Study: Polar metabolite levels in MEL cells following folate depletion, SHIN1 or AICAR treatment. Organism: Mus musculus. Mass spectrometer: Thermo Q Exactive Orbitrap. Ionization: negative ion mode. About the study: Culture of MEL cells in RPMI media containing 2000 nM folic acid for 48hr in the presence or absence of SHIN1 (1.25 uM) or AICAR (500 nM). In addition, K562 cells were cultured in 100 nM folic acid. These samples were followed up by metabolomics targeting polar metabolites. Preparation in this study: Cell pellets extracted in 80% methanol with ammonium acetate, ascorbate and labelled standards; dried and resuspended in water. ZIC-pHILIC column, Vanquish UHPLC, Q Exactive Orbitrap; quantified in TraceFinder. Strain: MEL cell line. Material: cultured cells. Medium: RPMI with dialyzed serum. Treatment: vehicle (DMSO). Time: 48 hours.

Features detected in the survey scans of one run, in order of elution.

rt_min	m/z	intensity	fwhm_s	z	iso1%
7.29	202.035	5.2e5	11	-	-
7.29	193.035	4.6e5	11	-	-
7.29	250.020	4.6e5	9	-	-
7.29	350.109	4.3e5	11	-	-
7.29	236.041	4.3e5	9	-	-
7.29	125.035	4.2e5	14	-	-
7.29	361.041	4.0e5	11	-	-
7.29	227.000	4.0e5	9	-	-
7.29	161.045	3.9e5	14	-	-
7.29	119.035	3.7e5	14	-	-
7.29	156.030	3.7e5	16	-	-
7.29	379.052	3.6e5	16	-	-
7.29	295.067	3.5e5	14	-	-
7.29	170.009	3.3e5	11	-	-
7.29	251.040	3.0e5	11	-	-
7.29	290.051	2.6e5	25	-	-
7.29	347.042	2.4e5	9	-	-
7.29	373.089	2.4e5	9	-	-
7.29	126.019	2.3e5	18	-	-
7.29	316.067	2.3e5	16	-	-
7.29	395.064	2.3e5	9	-	-
7.29	203.067	2.3e5	11	-	-
7.29	362.072	2.3e5	11	-	-
7.29	231.062	2.1e5	14	-	-
7.29	111.020	2.1e5	9	-	-
7.29	274.056	2.1e5	18	-	-
7.29	246.061	2.1e5	11	-	-
7.29	232.046	1.9e5	16	-	-
7.29	272.040	1.8e5	18	-	-
7.29	139.015	1.8e5	11	-	-
7.29	219.032	1.7e5	9	-	-
7.29	284.040	1.6e5	9	-	-
7.29	273.072	1.5e5	11	-	-
7.29	154.014	1.5e5	11	-	-
7.29	341.062	1.4e5	14	-	-
7.29	349.088	1.3e5	14	-	-
7.29	212.067	1.1e5	11	-	-
7.29	303.083	1.0e5	11	-	-
7.33	322.041	8.8e5	9	-	-
7.33	245.030	8.4e5	11	-	-
7.33	219.014	8.2e5	11	-	-
7.33	408.058	7.9e5	9	1	24
7.33	349.041	7.3e5	11	-	-
7.33	231.014	7.0e5	16	-	-
7.33	263.040	6.6e5	14	-	-
7.33	139.999	6.6e5	11	-	-
7.33	200.020	6.1e5	14	-	-
7.33	218.030	6.0e5	16	-	-
7.33	259.009	5.4e5	14	-	-
7.33	101.005	5.4e5	7	-	-
7.33	86.001	4.5e5	11	-	-
7.33	407.063	4.4e5	9	-	-
7.33	131.035	3.9e5	11	-	-
7.33	344.062	3.7e5	11	-	-
7.33	306.051	3.4e5	7	-	-
7.33	291.035	3.3e5	11	-	-
7.33	393.047	3.3e5	9	-	-
7.33	320.042	3.2e5	9	-	-
7.33	116.983	3.1e5	14	-	-
7.33	160.025	3.0e5	25	-	-
7.33	199.024	2.9e5	14	-	-
7.33	113.024	2.9e5	21	-	-
7.33	264.072	2.5e5	11	-	-
7.33	332.062	2.3e5	18	-	-
7.33	339.056	2.1e5	14	-	-
7.33	168.030	2.1e5	11	-	-
7.33	155.046	2.1e5	9	-	-
7.33	128.011	2.0e5	9	-	-
7.33	204.051	1.9e5	14	-	-
7.33	198.040	1.9e5	21	-	-
7.33	395.046	1.8e5	7	-	-
7.33	377.036	1.7e5	11	-	-
7.33	271.007	1.7e5	11	-	-
7.33	322.077	1.7e5	11	-	-
7.33	189.040	1.7e5	11	-	-
7.33	321.046	1.4e5	9	-	-
7.33	115.040	1.1e5	14	-	-
7.33	285.024	1.1e5	9	-	-
7.37	128.983	7.2e5	16	-	-
7.37	171.041	5.5e5	14	-	-
7.37	221.066	5.2e5	14	-	-
7.37	112.988	4.7e5	14	-	-
7.37	364.051	4.2e5	11	-	-
7.37	423.058	4.0e5	14	-	-
7.37	303.035	3.5e5	11	-	-
7.37	173.056	3.4e5	11	-	-
7.37	323.062	3.3e5	18	-	-
7.37	142.014	3.1e5	18	-	-
7.37	243.014	3.1e5	9	-	-
7.37	112.051	3.0e5	9	-	-
7.37	333.046	2.8e5	14	-	-
7.37	281.051	2.6e5	9	-	-
7.37	88.988	2.1e5	18	-	-
7.37	244.046	2.0e5	9	-	-
7.37	73.029	2.0e5	11	-	-
7.37	309.046	2.0e5	9	-	-
7.37	374.073	1.8e5	14	-	-
7.37	169.025	1.8e5	18	-	-
7.37	429.078	1.6e5	21	-	-
7.37	100.012	1.5e5	9	-	-
7.37	435.089	1.2e5	9	-	-
7.41	275.021	9.1e5	11	-	-
7.41	367.051	7.3e5	14	-	-
7.41	387.037	6.7e5	11	-	-
7.41	376.032	6.2e5	11	-	-
7.41	361.022	5.3e5	11	-	-
7.41	374.041	4.6e5	7	-	-
7.41	71.014	4.6e5	18	-	-
7.41	333.026	2.4e5	11	-	-
7.41	274.025	1.8e5	9	-	-
7.41	123.902	1.7e5	14	-	-
7.41	287.040	1.7e5	14	-	-
7.41	504.079	1.4e5	7	1	9
7.41	256.993	1.4e5	9	-	-
7.41	157.123	1.3e5	48	-	-
7.41	307.030	1.3e5	11	-	-
7.41	182.993	1.0e5	14	-	-
7.41	353.036	9.5e4	11	-	-
7.41	137.104	8.9e4	14	-	-
7.41	280.067	7.4e4	14	-	-
7.41	112.004	7.0e4	14	-	-
7.45	133.014	8.2e5	23	-	-
7.45	85.029	6.8e5	18	-	-
7.45	289.020	6.6e5	25	-	-
7.45	315.016	5.9e5	9	-	-
7.45	388.052	5.2e5	11	-	-
7.45	117.008	2.6e5	9	-	-
7.45	363.037	2.6e5	11	-	-
7.45	217.016	2.0e5	18	-	-
7.45	331.011	1.8e5	9	-	-
7.45	84.009	1.4e5	11	-	-
7.45	379.032	1.3e5	9	-	-
7.45	198.001	1.2e5	9	-	-
7.45	126.905	1.2e5	9	-	-
7.45	409.042	1.2e5	11	-	-
7.45	403.032	8.9e4	11	-	-
7.45	314.050	8.6e4	11	-	-
7.45	223.094	6.3e4	9	-	-
7.48	390.036	8.9e5	11	-	-
7.48	294.993	5.1e5	11	-	-
7.48	99.020	5.1e5	11	-	-
7.48	345.027	4.8e5	16	-	-
7.48	100.985	4.7e5	55	-	-
7.48	405.048	3.5e5	9	-	-
7.48	372.970	3.4e5	9	-	-
7.48	335.042	2.8e5	9	-	-
7.48	141.030	2.7e5	18	-	-
7.48	172.958	2.0e5	16	-	-
7.48	220.046	1.5e5	11	-	-
7.48	293.996	1.5e5	9	-	-
7.48	103.999	1.3e5	18	-	-
7.48	135.971	1.0e5	16	-	-
7.48	228.051	9.9e4	11	-	-
7.52	259.093	7.9e5	14	1	11
7.52	285.072	5.0e5	14	-	-
7.52	277.056	3.6e5	25	-	-
7.52	397.062	2.5e5	9	-	-
7.52	374.053	2.1e5	7	-	-
7.52	305.051	2.0e5	21	-	-
7.52	185.056	1.8e5	21	-	-
7.52	209.030	1.5e5	18	-	-
7.52	410.563	1.4e5	9	-	-
7.52	121.029	1.2e5	18	-	-
7.52	201.051	9.6e4	14	-	-
7.52	406.042	8.8e4	16	-	-
7.52	200.056	7.8e4	9	-	-
7.52	290.023	6.7e4	14	-	-
7.52	376.118	6.7e4	9	-	-
7.52	243.062	6.5e4	9	-	-
7.56	320.062	8.4e5	43	1	18
7.56	189.021	8.2e5	11	-	-
7.56	304.035	8.1e5	9	-	-
7.56	361.058	4.6e5	9	-	-
7.56	215.019	4.4e5	21	-	-
7.56	277.037	4.0e5	9	-	-
7.56	288.072	3.1e5	16	-	-
7.56	171.030	2.8e5	34	-	-
7.56	364.081	2.8e5	11	-	-
7.56	263.021	2.3e5	9	-	-
7.56	111.020	2.3e5	11	-	-
7.56	391.571	1.8e5	9	-	-
7.56	290.032	1.8e5	14	-	-
7.56	343.011	1.3e5	7	-	-
7.56	306.046	1.3e5	7	-	-
7.56	204.027	1.3e5	11	-	-
7.56	112.040	1.2e5	7	-	-
7.56	130.051	1.1e5	16	-	-
7.60	288.053	8.9e5	9	-	-
7.60	114.019	7.0e5	14	-	-
7.60	144.030	4.5e5	18	-	-
7.60	299.040	3.3e5	11	-	-
7.60	784.153	2.7e5	11	-	-
7.60	212.075	1.9e5	9	-	-
7.60	293.032	1.8e5	9	-	-
7.60	269.030	1.6e5	9	-	-
7.60	90.971	1.5e5	18	-	-
7.60	196.022	8.4e4	9	-	-
7.64	153.019	6.4e5	18	-	-
7.64	189.090	2.8e5	11	-	-
7.64	214.035	2.3e5	18	-	-
7.64	105.046	2.2e5	9	-	-
7.64	255.035	1.6e5	18	-	-
7.64	164.986	1.4e5	21	-	-
7.64	192.051	1.4e5	16	-	-
7.67	219.020	9.0e5	18	-	-
7.67	105.013	8.3e5	11	-	-
7.67	219.023	8.1e5	18	-	-
7.67	219.042	7.8e5	11	-	-
7.67	353.092	5.2e5	39	-	-
7.67	297.046	3.8e5	18	-	-
7.67	218.944	1.5e5	16	-	-
7.71	72.993	7.6e5	14	-	-
7.71	211.046	6.2e5	11	-	-
7.71	119.035	4.4e5	11	-	-
7.71	133.014	4.1e5	9	-	-
7.71	333.045	3.4e5	32	-	-
7.71	101.004	2.4e5	11	-	-
7.71	146.975	1.9e5	16	-	-
7.71	144.999	1.7e5	14	-	-
7.75	330.979	6.3e5	18	-	-
7.75	131.015	5.8e5	21	-	-
7.75	222.039	2.6e5	14	-	-
7.75	215.067	2.6e5	9	-	-
7.75	95.980	2.5e5	53	-	-
7.75	204.087	2.2e5	14	-	-
7.79	187.072	3.0e5	16	-	-
7.79	328.078	2.9e5	18	-	-
7.83	318.046	5.6e5	18	-	-
7.83	297.009	4.0e5	23	-	-
7.83	193.046	2.1e5	11	-	-
7.83	90.971	1.7e5	18	-	-
7.83	296.012	1.1e5	9	-	-
7.86	319.046	6.1e5	11	-	-
7.86	208.993	5.9e5	25	-	-
7.86	240.014	5.4e5	14	-	-
7.86	85.029	5.1e5	30	-	-
7.86	291.035	4.8e5	18	-	-
7.86	294.082	4.1e5	14	-	-
7.86	388.052	3.7e5	16	1	22
7.86	216.051	3.7e5	32	-	-
7.86	259.026	3.2e5	14	-	-
7.86	346.046	3.2e5	11	-	-
7.86	215.019	3.1e5	18	-	-
7.86	375.074	1.7e5	9	-	-
7.86	125.035	1.6e5	27	-	-
7.86	179.056	1.6e5	53	-	-
7.86	466.101	1.5e5	11	-	-
7.86	306.035	1.5e5	14	-	-
7.86	233.047	1.4e5	23	-	-
7.86	207.996	1.3e5	9	-	-
7.86	304.981	1.2e5	9	-	-
7.86	274.037	1.2e5	9	-	-
7.86	393.078	1.2e5	16	-	-
7.86	186.040	9.0e4	16	-	-
7.86	142.051	8.9e4	9	-	-
7.86	130.087	7.9e4	18	-	-
7.90	304.048	5.5e5	18	1	32
7.90	191.039	5.5e5	23	-	-
7.90	221.030	5.2e5	21	-	-
7.90	144.006	4.4e5	16	-	-
7.90	425.057	4.3e5	11	-	-
7.90	127.040	4.2e5	14	-	-
7.90	76.970	3.7e5	57	-	-
7.90	247.026	3.2e5	18	-	-
7.90	403.060	3.0e5	14	-	-
7.90	275.021	2.6e5	14	-	-
7.90	145.050	2.1e5	14	-	-
7.90	467.067	2.0e5	9	-	-
7.90	323.062	2.0e5	25	-	-
7.90	113.024	2.0e5	14	-	-
7.90	255.232	2.0e5	53	-	-
7.90	255.062	1.8e5	9	-	-
7.90	290.032	1.7e5	9	-	-
7.90	189.040	1.6e5	14	-	-
7.90	303.051	1.6e5	11	-	-
7.90	141.019	1.5e5	16	-	-
7.90	286.970	1.4e5	14	-	-
7.90	322.058	1.4e5	16	-	-
7.90	84.009	1.3e5	25	-	-
7.90	276.072	1.2e5	11	-	-
7.90	383.046	1.0e5	14	-	-
7.90	259.045	1.0e5	14	-	-
7.90	337.058	9.0e4	9	-	-
7.90	321.064	8.6e4	18	-	-
7.90	408.095	7.9e4	9	-	-
7.90	140.035	7.5e4	9	-	-
7.90	394.043	7.0e4	9	-	-
7.90	122.085	6.9e4	14	-	-
7.94	245.030	6.4e5	14	-	-
7.94	151.996	4.2e5	18	-	-
7.94	272.088	3.4e5	16	-	-
7.94	318.027	2.8e5	11	-	-
7.94	278.062	2.4e5	9	-	-
7.94	377.072	2.3e5	16	-	-
7.94	263.021	2.1e5	25	-	-
7.94	198.040	1.8e5	18	-	-
7.94	316.048	1.7e5	14	-	-
7.94	229.035	1.7e5	14	-	-
7.94	103.999	1.6e5	23	-	-
7.94	159.066	1.5e5	11	-	-
7.94	201.004	1.2e5	23	-	-
7.94	283.057	1.1e5	14	-	-
7.94	98.025	1.0e5	18	-	-
7.94	304.067	1.0e5	11	-	-
7.94	395.047	1.0e5	9	-	-
7.94	349.067	9.8e4	14	-	-
7.94	378.047	9.0e4	9	-	-
7.94	293.068	8.3e4	11	-	-
7.94	300.044	7.0e4	9	-	-
7.94	137.104	6.7e4	11	-	-
7.94	217.046	6.2e4	9	-	-
7.98	259.009	5.3e5	23	-	-
7.98	375.037	5.2e5	18	-	-
7.98	142.014	3.7e5	25	-	-
7.98	172.958	3.0e5	25	-	-
7.98	301.020	2.9e5	18	-	-
7.98	332.062	2.3e5	18	-	-
7.98	234.061	2.3e5	14	-	-
7.98	377.053	2.3e5	14	-	-
7.98	264.054	1.6e5	11	-	-
7.98	135.971	1.6e5	21	-	-
7.98	86.025	1.5e5	21	-	-
7.98	289.019	1.4e5	11	-	-
7.98	127.999	1.3e5	23	-	-
7.98	363.056	1.2e5	16	-	-
7.98	274.056	1.1e5	16	-	-
7.98	262.056	1.0e5	14	-	-
7.98	364.052	9.5e4	9	-	-
7.98	139.999	9.2e4	14	-	-
7.98	350.036	9.1e4	9	-	-
7.98	158.046	8.8e4	14	-	-
7.98	432.059	8.4e4	9	-	-
7.98	168.030	7.4e4	16	-	-
7.98	205.046	7.3e4	14	-	-
7.98	371.046	6.8e4	11	-	-
7.98	231.062	6.4e4	9	-	-
8.02	209.030	4.1e5	23	-	-
8.02	165.019	2.9e5	53	-	-
8.02	192.023	2.3e5	23	-	-
8.02	176.020	2.3e5	23	-	-
8.02	263.040	1.9e5	23	-	-
8.02	260.017	1.4e5	11	-	-
8.02	164.056	1.2e5	23	-	-
8.02	146.045	1.2e5	21	-	-
8.02	374.041	1.1e5	18	-	-
8.02	134.047	1.1e5	11	-	-
8.02	192.040	1.0e5	18	-	-
8.02	219.014	8.7e4	9	-	-
8.02	381.078	8.6e4	16	-	-
8.02	223.045	8.6e4	16	-	-
8.02	379.032	8.5e4	11	-	-
8.02	147.018	8.2e4	14	-	-
8.02	112.040	7.4e4	14	-	-
8.06	127.003	7.8e5	9	-	-
8.06	348.038	5.9e5	16	1	30
8.06	146.017	3.4e5	48	-	-
8.06	386.034	3.0e5	16	-	-
8.06	352.069	2.4e5	11	-	-
8.06	231.014	2.3e5	16	-	-
8.06	372.970	2.0e5	16	-	-
8.06	179.019	2.0e5	21	-	-
8.06	287.004	2.0e5	16	-	-
8.06	158.993	1.9e5	16	-	-
8.06	170.009	1.5e5	16	-	-
8.06	272.040	1.3e5	14	-	-
8.06	118.014	1.2e5	21	-	-
8.06	303.035	1.1e5	16	-	-
8.06	235.045	9.5e4	18	-	-
8.06	327.019	7.3e4	11	-	-
8.09	286.025	8.7e5	11	-	-
8.09	172.999	8.4e5	11	-	-
8.09	361.022	7.8e5	9	-	-
8.09	403.555	7.8e5	14	2	52
8.09	218.030	7.2e5	16	-	-
8.09	293.032	6.6e5	23	-	-
8.09	373.022	5.3e5	11	-	-
8.09	808.121	5.2e5	11	-	-
8.09	158.009	4.8e5	16	-	-
8.09	130.998	4.7e5	27	-	-
8.09	289.037	4.7e5	11	-	-
8.09	172.001	4.5e5	18	-	-
8.09	88.988	4.3e5	16	-	-
8.09	285.072	4.3e5	11	-	-
8.09	388.981	4.1e5	9	-	-
8.09	386.017	4.0e5	9	-	-
8.09	346.058	3.8e5	11	-	-
8.09	162.041	3.4e5	21	-	-
8.09	281.050	3.3e5	11	-	-
8.09	331.011	3.2e5	11	-	-
8.09	350.054	3.1e5	16	-	-
8.09	322.046	3.0e5	16	-	-
8.09	333.062	3.0e5	11	-	-
8.09	362.053	2.6e5	11	-	-
8.09	111.020	2.3e5	14	-	-
8.09	360.057	2.3e5	14	-	-
8.09	381.031	2.1e5	11	-	-
8.09	316.981	2.0e5	9	-	-
8.09	115.999	1.9e5	11	-	-
8.09	294.993	1.9e5	18	-	-
8.09	391.032	1.8e5	14	-	-
